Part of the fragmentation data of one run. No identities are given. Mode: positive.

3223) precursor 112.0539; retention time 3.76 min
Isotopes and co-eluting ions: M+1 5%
{40.020: 60; 52.019: 100; 67.033: 100; 68.014: 233; 69.046: 100; 94.045: 100; 95.028: 999; 112.057: 199}

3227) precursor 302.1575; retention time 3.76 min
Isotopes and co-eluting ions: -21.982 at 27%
{42.035: 48; 59.061: 999; 70.068: 61; 112.054: 459}

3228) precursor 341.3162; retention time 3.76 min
{43.071: 200; 46.069: 200; 57.076: 200; 59.061: 400; 70.069: 799; 76.934: 200; 81.072: 200; 81.997: 200; 83.086: 200; 85.101: 200; 98.981: 200; 101.067: 200; 111.120: 200; 112.058: 599; 112.911: 200; 118.065: 200; 156.015: 200; 193.990: 400; 214.959: 999; 239.998: 400; 240.994: 400; 279.136: 400}

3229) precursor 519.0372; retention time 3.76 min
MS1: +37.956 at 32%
{76.928: 400; 93.087: 200; 112.054: 400; 195.182: 200; 200.179: 200; 245.130: 200; 299.950: 200; 303.274: 200; 310.975: 200; 313.177: 200; 326.955: 200; 338.971: 200; 341.104: 200; 341.322: 599; 356.983: 200; 368.989: 799; 377.675: 200; 386.985: 200; 398.987: 400; 414.968: 599; 429.007: 400; 459.019: 999}

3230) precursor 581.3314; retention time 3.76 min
{81.070: 104; 83.088: 104; 98.988: 311; 109.103: 104; 121.103: 104; 135.117: 104; 149.129: 104; 155.020: 518; 160.835: 104; 196.937: 104; 226.835: 104; 247.249: 104; 250.856: 104; 265.267: 518; 297.145: 104; 317.077: 311; 329.700: 104; 339.297: 999; 409.324: 104; 427.326: 207; 429.007: 207; 563.311: 207}

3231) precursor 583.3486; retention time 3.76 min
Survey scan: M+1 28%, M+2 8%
{51.972: 50; 57.075: 50; 81.076: 50; 83.088: 50; 85.099: 50; 88.928: 50; 95.087: 100; 97.108: 100; 98.991: 100; 109.113: 50; 111.121: 100; 113.135: 50; 123.132: 100; 155.014: 997; 267.276: 151; 317.072: 333; 339.290: 151; 341.320: 999; 421.296: 353; 429.342: 151; 565.341: 100; 583.349: 100}

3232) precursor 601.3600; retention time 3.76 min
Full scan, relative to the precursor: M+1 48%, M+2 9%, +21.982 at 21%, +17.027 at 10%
{109.103: 43; 155.014: 205; 267.290: 43; 300.196: 43; 317.077: 108; 335.091: 153; 341.322: 999; 342.333: 43; 412.335: 43; 421.290: 132; 422.286: 43; 429.344: 43; 565.331: 43; 583.366: 65; 601.361: 108}

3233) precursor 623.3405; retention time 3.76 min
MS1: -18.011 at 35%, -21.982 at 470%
{146.886: 85; 212.826: 85; 262.833: 85; 265.006: 85; 267.260: 85; 277.872: 85; 282.334: 85; 283.040: 85; 289.257: 85; 341.314: 580; 356.901: 85; 357.052: 85; 363.306: 85; 421.284: 85; 443.282: 255; 443.788: 85; 481.022: 85; 501.086: 85; 520.819: 85; 548.879: 85; 605.341: 170; 623.336: 999}

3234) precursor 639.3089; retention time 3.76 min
{112.046: 59; 158.799: 59; 160.942: 59; 221.827: 59; 244.106: 59; 277.853: 59; 287.236: 59; 362.278: 59; 373.036: 59; 417.126: 59; 459.227: 119; 465.564: 51; 475.318: 51; 518.487: 59; 518.944: 59; 572.589: 59; 578.938: 59; 582.691: 59; 583.516: 59; 598.250: 59; 623.360: 119; 639.303: 999}

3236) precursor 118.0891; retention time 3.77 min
{40.919: 127; 43.018: 127; 45.963: 127; 54.033: 127; 54.908: 127; 55.056: 445; 55.963: 127; 56.895: 127; 57.905: 127; 58.070: 999; 59.076: 741; 59.975: 127; 60.912: 127; 61.060: 127; 65.043: 127; 72.079: 127; 73.040: 127; 89.040: 148; 91.060: 297; 100.079: 148; 102.135: 148; 118.088: 297}

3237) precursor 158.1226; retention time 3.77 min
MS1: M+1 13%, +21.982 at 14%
{41.037: 61; 42.033: 61; 43.017: 61; 44.050: 183; 46.067: 61; 54.987: 61; 56.052: 61; 58.064: 442; 67.053: 122; 69.069: 122; 70.069: 183; 71.075: 122; 72.083: 122; 84.083: 122; 86.099: 183; 91.057: 122; 98.099: 377; 98.977: 304; 102.055: 787; 112.115: 122; 126.966: 122; 158.125: 999}

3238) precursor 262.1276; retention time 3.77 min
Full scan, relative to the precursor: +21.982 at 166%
{46.067: 200; 56.965: 200; 72.087: 200; 75.061: 200; 80.047: 200; 85.028: 200; 85.922: 200; 98.982: 400; 100.973: 200; 102.972: 400; 114.041: 200; 118.070: 200; 132.083: 200; 142.045: 200; 144.086: 599; 146.063: 999; 158.125: 200; 159.099: 400; 160.082: 200; 170.065: 599; 179.107: 200; 188.081: 400}

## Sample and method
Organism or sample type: Homo sapiens
Mass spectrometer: ABI Sciex 6600 TripleTOF
Strain: MCF-7
Material: breast cancer cells
Genotype: wild type
Run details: chromatography: Reversed phase; ACQUITY UPLC BEH Amide (100 x 2.1mm,1.7um)
Title: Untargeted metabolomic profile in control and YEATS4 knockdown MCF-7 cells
